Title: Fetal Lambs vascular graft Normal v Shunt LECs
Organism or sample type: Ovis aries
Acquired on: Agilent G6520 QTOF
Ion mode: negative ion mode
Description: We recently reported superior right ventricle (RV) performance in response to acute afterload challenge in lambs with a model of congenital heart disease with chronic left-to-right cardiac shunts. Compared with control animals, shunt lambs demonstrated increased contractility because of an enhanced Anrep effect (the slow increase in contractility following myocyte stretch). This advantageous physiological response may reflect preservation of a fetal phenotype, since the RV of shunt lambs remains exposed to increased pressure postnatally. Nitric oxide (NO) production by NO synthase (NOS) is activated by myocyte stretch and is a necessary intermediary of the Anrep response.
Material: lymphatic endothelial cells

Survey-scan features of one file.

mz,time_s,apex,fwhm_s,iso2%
171.138,74,2.6e3,16,-
247.060,74,1.6e3,30,-
361.010,75,1.4e3,12,-
233.046,76,2.2e3,13,-
138.942,76,1.8e3,82,-
263.036,77,2.9e3,29,-
284.267,77,1.6e3,12,-
182.962,78,1.7e3,19,-
228.932,78,1.3e3,5,-
194.880,79,2.1e3,17,-
276.950,82,2.0e3,7,-
201.114,82,1.5e3,23,-
216.924,82,1.5e3,9,-
252.902,83,2.0e3,14,-
436.859,83,2.0e3,80,-
227.201,84,2.1e3,75,-
256.236,85,2.1e3,10,-
182.965,85,1.3e3,20,-
408.859,86,1.7e3,16,-
304.989,87,1.9e3,13,-
969.004,87,1.6e3,73,-
691.975,87,1.4e3,37,-
116.080,92,2.1e3,6,-
176.054,92,1.9e3,5,-
179.014,98,3.3e3,13,-
263.035,98,2.5e3,14,-
302.987,98,2.2e3,10,-
199.170,98,2.0e3,13,-
187.009,98,1.8e3,11,-
227.201,98,1.6e3,20,-
216.924,98,1.4e3,10,-
969.002,98,1.4e3,11,-
252.902,98,1.4e3,27,-
305.217,99,1.8e3,12,-
256.897,99,1.4e3,10,-
434.876,99,1.4e3,9,-
157.123,100,4.3e3,15,-
242.967,101,4.7e3,13,-
171.137,101,2.7e3,16,-
256.237,101,2.1e3,16,-
194.878,101,2.1e3,11,-
408.858,101,1.7e3,11,-
121.036,101,1.4e3,10,-
151.055,102,4.0e3,10,-
196.875,102,1.5e3,11,-
282.252,103,2.1e3,13,-
428.876,103,2.1e3,5,-
325.182,103,1.8e3,12,-
192.881,103,1.7e3,11,-
207.009,104,5.1e3,12,-
115.076,104,1.6e3,13,-
276.947,104,1.5e3,9,-
325.187,104,1.5e3,13,-
244.966,105,3.7e3,13,-
868.590,105,2.1e3,8,63
254.901,105,1.7e3,23,-
291.198,105,1.6e3,11,-
866.585,105,1.6e3,7,-
311.169,105,1.6e3,8,-
201.113,105,1.5e3,12,-
235.180,105,1.5e3,10,-
278.944,105,1.5e3,7,-
319.230,105,1.3e3,12,-
414.814,105,1.3e3,16,-
818.582,106,2.6e3,8,-
844.593,106,1.5e3,7,70
840.570,106,1.4e3,6,92
792.562,107,1.7e3,7,-
763.565,109,4.6e3,6,19
761.578,109,4.6e3,7,-
235.005,109,4.5e3,5,-
747.563,109,2.4e3,6,24
233.045,109,2.3e3,20,-
616.470,110,1.5e3,7,-
138.942,111,1.9e3,23,-
135.970,111,1.4e3,14,-
263.097,112,3.6e3,10,-
172.957,114,4.6e3,14,-
154.947,114,4.3e3,13,-
294.902,114,3.6e3,13,-
228.932,114,3.2e3,13,-
116.962,114,2.7e3,24,-
178.979,114,1.7e3,14,-
136.871,115,1.7e3,29,-
400.797,115,1.4e3,11,-
334.895,115,1.4e3,14,-
206.975,116,4.3e3,7,-
204.913,116,3.6e3,13,-
281.107,116,3.1e3,19,-
176.986,116,2.3e3,17,-
136.936,116,1.4e3,11,-
402.792,116,1.4e3,13,-
866.005,118,4.3e3,26,-
556.327,120,1.5e3,10,-
763.562,121,3.5e3,7,-
353.127,121,2.4e3,7,-
582.369,121,2.2e3,14,-
394.844,121,1.8e3,21,-
337.096,121,1.8e3,6,-
277.069,121,1.6e3,8,-
243.049,122,5.1e3,9,-
339.109,122,4.8e3,6,-
309.099,122,3.2e3,5,-
318.099,122,2.6e3,8,-
554.346,122,1.9e3,14,-
568.361,122,1.6e3,12,-
423.111,122,1.4e3,9,-
203.053,123,3.7e3,16,-
85.030,123,3.6e3,22,-
433.296,123,2.2e3,8,-
377.086,123,2.0e3,13,-
665.211,123,1.9e3,16,-
405.102,123,1.4e3,5,-
302.101,124,3.7e3,14,-
95.014,124,1.9e3,19,-
247.044,124,1.8e3,7,-
117.019,124,1.7e3,16,-
261.126,124,1.6e3,5,-
363.091,124,1.5e3,12,-
332.106,124,1.5e3,4,-
265.025,124,1.5e3,7,-
71.014,125,4.4e3,34,-
125.027,125,3.6e3,22,-
261.059,125,3.0e3,12,-
152.044,125,2.9e3,20,-
153.017,125,2.5e3,10,-
207.066,125,2.2e3,15,-
363.189,125,1.4e3,10,-
97.029,125,1.4e3,15,-
87.009,125,1.4e3,19,-
472.180,126,5.0e3,11,-
359.123,126,3.8e3,15,-
328.117,126,3.0e3,9,-
283.112,126,2.2e3,5,-
242.175,126,2.1e3,20,-
396.840,126,1.8e3,23,-
764.562,126,1.7e3,18,-
852.583,126,1.7e3,15,-
494.870,126,1.6e3,12,-
790.569,126,1.6e3,16,-
816.578,126,1.5e3,17,-
317.123,126,1.4e3,8,-
711.322,126,1.4e3,4,-
183.027,126,1.3e3,7,-
818.588,127,4.3e3,8,43
747.564,127,3.1e3,17,23
387.161,127,2.8e3,4,-
616.471,127,2.2e3,17,-
534.489,127,2.1e3,20,-
840.574,127,1.9e3,13,88
433.307,127,1.8e3,11,-
830.594,127,1.5e3,12,-
242.970,127,1.5e3,15,-
778.560,127,1.5e3,8,-
352.321,128,4.7e3,19,-
868.597,128,2.6e3,14,47
792.571,128,2.5e3,14,44
866.588,128,2.4e3,14,-
804.577,128,2.3e3,15,48
844.602,128,1.9e3,14,-
412.341,128,1.8e3,17,-
494.875,128,1.6e3,9,-
351.308,128,1.6e3,21,-
280.932,129,4.6e3,18,-
474.877,129,4.4e3,16,-
334.311,129,4.1e3,18,-
473.217,129,4.1e3,25,-
488.883,129,3.8e3,6,-
492.877,129,3.7e3,15,-
368.316,129,3.4e3,15,-
476.874,129,3.0e3,18,-
428.337,129,2.7e3,23,-
472.881,129,2.4e3,11,-
520.510,129,2.4e3,13,-
60.993,129,2.3e3,15,-
417.330,129,2.1e3,20,-
121.042,129,2.0e3,8,-
646.611,129,1.9e3,21,-
407.207,129,1.9e3,33,-
414.322,129,1.8e3,12,-
165.077,129,1.7e3,37,-
597.529,129,1.7e3,18,-
477.354,129,1.6e3,20,-
854.589,129,1.5e3,15,-
490.882,130,4.9e3,17,-
282.928,130,4.6e3,16,-
431.172,130,4.0e3,20,-
192.994,130,3.6e3,17,-
582.516,130,2.7e3,22,-
506.886,130,2.4e3,18,-
364.357,130,2.3e3,23,-
223.027,130,2.0e3,16,-
75.010,130,1.9e3,16,-
478.875,130,1.9e3,13,-
301.179,130,1.6e3,9,-
341.307,130,1.5e3,10,-
366.301,130,1.5e3,14,-
415.307,130,1.4e3,10,-
846.614,130,1.3e3,11,-
437.288,130,1.3e3,18,-
